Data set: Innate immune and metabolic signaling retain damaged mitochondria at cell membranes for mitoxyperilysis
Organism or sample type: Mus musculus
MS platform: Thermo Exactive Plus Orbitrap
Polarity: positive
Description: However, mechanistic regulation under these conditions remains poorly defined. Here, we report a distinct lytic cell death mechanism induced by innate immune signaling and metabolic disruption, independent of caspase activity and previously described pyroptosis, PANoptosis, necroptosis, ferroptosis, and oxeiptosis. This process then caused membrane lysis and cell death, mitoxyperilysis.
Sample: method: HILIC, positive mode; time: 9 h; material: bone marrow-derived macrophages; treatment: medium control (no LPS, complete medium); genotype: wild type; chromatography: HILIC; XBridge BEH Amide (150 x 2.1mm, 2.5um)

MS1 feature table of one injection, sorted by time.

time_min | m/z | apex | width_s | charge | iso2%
15.81 | 406.0427 | 1.9e6 | 11 | - | -
15.81 | 135.0027 | 1.6e6 | 16 | - | -
15.81 | 146.0187 | 1.5e6 | 47 | - | -
15.81 | 734.0538 | 1.4e6 | 13 | 1 | -
15.81 | 789.9924 | 1.1e6 | 29 | - | -
15.81 | 242.0370 | 9.8e5 | 11 | - | -
15.81 | 816.0563 | 9.6e5 | 9 | - | -
15.81 | 285.0549 | 8.0e5 | 20 | - | -
15.81 | 831.4960 | 5.9e5 | 32 | - | -
15.81 | 244.0785 | 5.9e5 | 23 | - | -
15.81 | 885.5218 | 5.6e5 | 29 | - | -
15.81 | 788.5343 | 5.6e5 | 14 | - | -
15.81 | 64.0159 | 5.3e5 | 67 | - | -
15.81 | 747.5353 | 5.2e5 | 9 | - | -
15.81 | 870.5372 | 3.8e5 | 7 | - | -
15.81 | 791.4933 | 2.8e5 | 23 | - | -
15.81 | 89.9685 | 1.9e5 | 9 | - | -
15.81 | 538.9687 | 1.9e5 | 16 | - | -
15.81 | 189.0016 | 1.9e5 | 41 | - | -
15.85 | 269.1147 | 7.0e5 | 16 | - | -
15.85 | 600.0174 | 5.8e5 | 32 | - | -
15.85 | 872.4964 | 4.3e5 | 14 | - | -
15.85 | 181.0833 | 3.6e5 | 77 | - | -
15.85 | 447.0193 | 2.8e5 | 47 | - | -
15.85 | 187.0621 | 2.7e5 | 61 | - | -
15.85 | 772.9701 | 2.1e5 | 16 | - | -
15.89 | 455.3121 | 4.6e5 | 79 | - | -
15.89 | 436.0111 | 4.3e5 | 63 | - | -
15.89 | 309.2028 | 2.8e5 | 23 | - | -
15.89 | 626.4848 | 2.5e5 | 14 | 2 | -
15.89 | 433.2406 | 1.9e5 | 27 | - | -
15.93 | 187.1188 | 2.4e6 | 180 | - | -
15.93 | 80.9478 | 2.1e6 | 20 | - | -
15.93 | 638.0104 | 2.0e6 | 32 | - | -
15.93 | 803.0181 | 1.9e6 | 29 | 1 | -
15.93 | 243.0946 | 1.6e6 | 11 | - | -
15.93 | 233.0869 | 6.6e5 | 9 | - | -
15.93 | 636.9739 | 5.3e5 | 27 | 2 | -
15.93 | 561.0978 | 5.0e5 | 9 | - | -
15.93 | 397.0922 | 4.6e5 | 9 | - | -
15.93 | 104.9636 | 4.4e5 | 9 | - | -
15.93 | 585.4837 | 4.0e5 | 11 | - | -
15.93 | 643.1009 | 3.6e5 | 11 | - | -
15.93 | 211.1049 | 3.5e5 | 9 | - | -
15.93 | 180.1592 | 2.8e5 | 16 | - | -
15.93 | 754.5065 | 2.7e5 | 20 | - | -
15.93 | 293.2442 | 2.7e5 | 16 | - | -
15.93 | 111.0201 | 2.3e5 | 16 | - | -
15.93 | 672.0039 | 2.1e5 | 20 | - | -
15.93 | 847.9930 | 2.0e5 | 11 | - | -
15.93 | 514.6988 | 1.8e5 | 54 | - | -
15.93 | 456.9651 | 1.8e5 | 9 | - | -
15.97 | 146.0187 | 1.2e6 | 20 | - | -
15.97 | 187.1212 | 1.2e6 | 189 | - | -
15.97 | 577.0445 | 7.5e5 | 9 | - | -
15.97 | 795.0075 | 6.7e5 | 29 | 1 | -
15.97 | 659.0470 | 6.6e5 | 9 | - | -
15.97 | 495.0425 | 4.7e5 | 9 | - | -
15.97 | 315.0895 | 3.7e5 | 16 | - | -
15.97 | 741.0500 | 3.2e5 | 11 | - | -
15.97 | 832.0254 | 3.0e5 | 9 | - | -
15.97 | 413.0390 | 2.8e5 | 9 | - | -
15.97 | 186.9274 | 2.8e5 | 23 | - | -
15.97 | 154.9772 | 2.7e5 | 9 | - | -
15.97 | 269.0429 | 2.6e5 | 40 | - | -
15.97 | 237.1092 | 2.3e5 | 14 | - | -
15.97 | 417.9794 | 2.2e5 | 9 | - | -
16.00 | 353.0044 | 1.9e6 | 65 | - | -
16.00 | 188.9993 | 1.5e6 | 67 | - | -
16.00 | 717.0501 | 1.3e6 | 11 | - | -
16.00 | 277.0887 | 1.2e6 | 9 | - | -
16.00 | 731.0038 | 9.4e5 | 9 | - | -
16.00 | 721.0154 | 9.3e5 | 32 | - | -
16.00 | 657.0296 | 8.2e5 | 11 | - | -
16.00 | 821.0353 | 8.0e5 | 11 | - | -
16.00 | 854.0072 | 6.4e5 | 11 | - | -
16.00 | 895.0085 | 6.2e5 | 11 | - | -
16.00 | 780.0325 | 6.2e5 | 9 | - | -
16.00 | 739.0321 | 5.9e5 | 9 | - | -
16.00 | 126.9740 | 4.0e5 | 9 | - | -
16.00 | 772.5062 | 3.4e5 | 9 | - | -
16.00 | 791.0244 | 3.1e5 | 9 | - | -
16.00 | 873.0261 | 3.0e5 | 9 | - | -
16.00 | 709.0212 | 2.8e5 | 9 | - | -
16.00 | 363.0007 | 2.8e5 | 11 | - | -
16.00 | 207.0236 | 2.8e5 | 9 | - | -
16.00 | 800.9798 | 2.7e5 | 23 | - | -
16.00 | 130.0974 | 2.6e5 | 7 | - | -
16.00 | 841.9815 | 2.5e5 | 14 | - | -
16.00 | 873.4954 | 2.3e5 | 18 | - | -
16.00 | 721.5173 | 2.2e5 | 25 | - | -
16.00 | 680.5144 | 2.1e5 | 16 | - | -
16.00 | 104.9808 | 2.0e5 | 54 | - | -
16.04 | 799.0528 | 1.4e6 | 9 | - | -
16.04 | 575.0275 | 1.3e6 | 11 | - | -
16.04 | 881.0556 | 1.3e6 | 11 | 1 | -
16.04 | 493.0249 | 1.2e6 | 11 | - | -
16.04 | 329.0185 | 1.1e6 | 11 | - | -
16.04 | 772.0043 | 9.6e5 | 9 | - | -
16.04 | 116.9921 | 9.4e5 | 11 | - | -
16.04 | 638.5117 | 9.3e5 | 34 | - | -
16.04 | 299.0081 | 8.9e5 | 20 | - | -
16.04 | 107.0701 | 8.9e5 | 61 | - | -
16.04 | 813.0067 | 8.3e5 | 11 | 2 | -
16.04 | 411.0214 | 7.3e5 | 7 | - | -
16.04 | 862.0355 | 6.8e5 | 9 | - | -
16.04 | 471.0428 | 6.3e5 | 9 | - | -
16.04 | 690.0014 | 6.0e5 | 9 | - | -
16.04 | 445.0034 | 5.4e5 | 11 | - | -
16.04 | 545.0180 | 4.9e5 | 16 | - | -
16.04 | 463.0143 | 4.8e5 | 11 | - | -
16.04 | 280.9974 | 4.2e5 | 11 | - | -
16.04 | 527.0070 | 3.6e5 | 9 | - | -
16.04 | 554.9714 | 3.5e5 | 18 | - | -
16.04 | 609.0099 | 3.2e5 | 11 | - | -
16.04 | 390.9926 | 3.1e5 | 9 | - | -
16.04 | 226.9874 | 2.9e5 | 11 | - | -
16.04 | 882.9824 | 2.4e5 | 11 | - | -
16.04 | 247.0159 | 2.2e5 | 9 | - | -
16.04 | 251.1359 | 2.0e5 | 18 | - | -
16.04 | 530.9812 | 1.8e5 | 18 | - | -
16.08 | 682.0183 | 5.9e5 | 32 | - | -
16.08 | 595.9736 | 5.8e5 | 25 | 2 | -
16.08 | 677.9745 | 4.5e5 | 27 | - | -
16.08 | 105.0204 | 4.3e5 | 31 | - | -
16.08 | 886.0240 | 3.2e5 | 11 | - | -
16.08 | 795.5087 | 2.7e5 | 25 | - | -
16.08 | 223.0937 | 2.7e5 | 43 | - | -
16.08 | 413.2654 | 2.2e5 | 29 | - | -
16.08 | 690.9670 | 1.9e5 | 27 | - | -
16.08 | 223.1300 | 1.9e5 | 13 | - | -
16.12 | 720.5144 | 2.3e6 | 29 | - | -
16.12 | 679.5127 | 1.4e6 | 29 | - | -
16.12 | 748.9902 | 1.1e6 | 32 | - | -
16.12 | 172.9795 | 9.5e5 | 20 | - | -
16.12 | 526.9627 | 4.8e5 | 27 | - | -
16.12 | 790.4943 | 4.5e5 | 7 | - | -
16.12 | 543.9817 | 4.1e5 | 38 | - | -
16.12 | 104.9635 | 4.1e5 | 24 | - | -
16.12 | 157.9745 | 3.6e5 | 50 | - | -
16.12 | 84.1235 | 2.8e5 | 20 | - | -
16.12 | 529.0227 | 2.7e5 | 9 | - | -
16.12 | 877.5112 | 2.7e5 | 20 | - | -
16.12 | 179.0677 | 2.5e5 | 40 | - | -
16.12 | 90.6390 | 2.5e5 | 18 | - | -
16.12 | 282.9485 | 2.3e5 | 23 | - | -
16.12 | 528.9582 | 2.0e5 | 23 | - | -
16.15 | 89.5066 | 3.1e5 | 20 | - | -
16.15 | 239.1612 | 2.8e5 | 25 | - | -
16.15 | 185.1411 | 2.5e5 | 34 | - | -
16.15 | 499.9825 | 2.5e5 | 9 | - | -
16.15 | 105.0034 | 2.2e5 | 54 | - | -
16.15 | 364.9515 | 1.8e5 | 9 | - | -
16.19 | 645.0460 | 2.1e6 | 9 | - | -
16.19 | 74.0963 | 1.8e6 | 36 | - | -
16.19 | 775.5865 | 1.6e6 | 13 | - | -
16.19 | 816.5885 | 1.5e6 | 13 | - | -
16.19 | 686.5482 | 1.1e6 | 18 | - | -
16.19 | 604.0454 | 9.2e5 | 7 | - | -
16.19 | 645.5478 | 7.1e5 | 13 | - | -
16.19 | 66.2485 | 5.8e5 | 9 | - | -
16.19 | 674.0229 | 4.8e5 | 13 | - | -
16.19 | 751.0402 | 4.4e5 | 13 | - | -
16.19 | 756.0268 | 3.8e5 | 13 | - | -
16.19 | 317.0066 | 2.9e5 | 13 | - | -
16.23 | 898.0895 | 1.8e6 | 13 | - | -
16.23 | 693.5840 | 1.5e6 | 11 | - | -
16.23 | 857.5890 | 1.4e6 | 13 | - | -
16.23 | 261.1970 | 9.1e5 | 9 | - | -
16.23 | 669.0390 | 8.5e5 | 11 | - | -
16.23 | 611.5814 | 8.3e5 | 9 | - | -
16.23 | 505.0338 | 7.0e5 | 13 | - | -
16.23 | 587.0365 | 7.0e5 | 13 | - | -
16.23 | 481.0132 | 4.6e5 | 15 | - | -
16.23 | 301.1401 | 2.9e5 | 29 | - | -
16.23 | 804.0622 | 2.5e5 | 9 | - | -
16.26 | 741.6215 | 2.7e6 | 13 | - | -
16.26 | 871.6603 | 2.6e6 | 9 | 1 | -
16.26 | 625.6531 | 2.6e6 | 9 | 1 | -
16.26 | 584.1508 | 2.5e6 | 9 | 2 | -
16.26 | 823.6245 | 2.2e6 | 9 | 2 | -
16.26 | 659.6189 | 2.1e6 | 9 | 2 | -
16.26 | 284.0657 | 1.9e6 | 9 | - | -
16.26 | 673.1890 | 1.7e6 | 9 | - | -
16.26 | 324.0954 | 1.5e6 | 11 | - | -
16.26 | 445.1945 | 1.4e6 | 9 | - | -
16.26 | 341.0275 | 1.1e6 | 9 | - | -
16.26 | 99.0913 | 1.0e6 | 9 | - | -
16.26 | 536.1143 | 9.4e5 | 13 | 2 | -
16.26 | 454.1108 | 9.3e5 | 9 | - | -
16.26 | 293.0244 | 9.0e5 | 9 | - | -
16.26 | 351.0562 | 8.2e5 | 9 | - | -
16.26 | 157.1334 | 7.9e5 | 9 | - | -
16.26 | 366.0700 | 7.7e5 | 11 | - | -
16.26 | 433.0592 | 7.1e5 | 9 | - | -
16.26 | 240.1051 | 3.3e5 | 9 | - | -
16.26 | 70.0649 | 1.9e5 | 9 | - | -
16.30 | 652.0817 | 2.4e6 | 13 | 2 | -
16.30 | 864.6246 | 1.9e6 | 11 | 2 | -
16.30 | 423.0306 | 9.8e5 | 13 | - | -
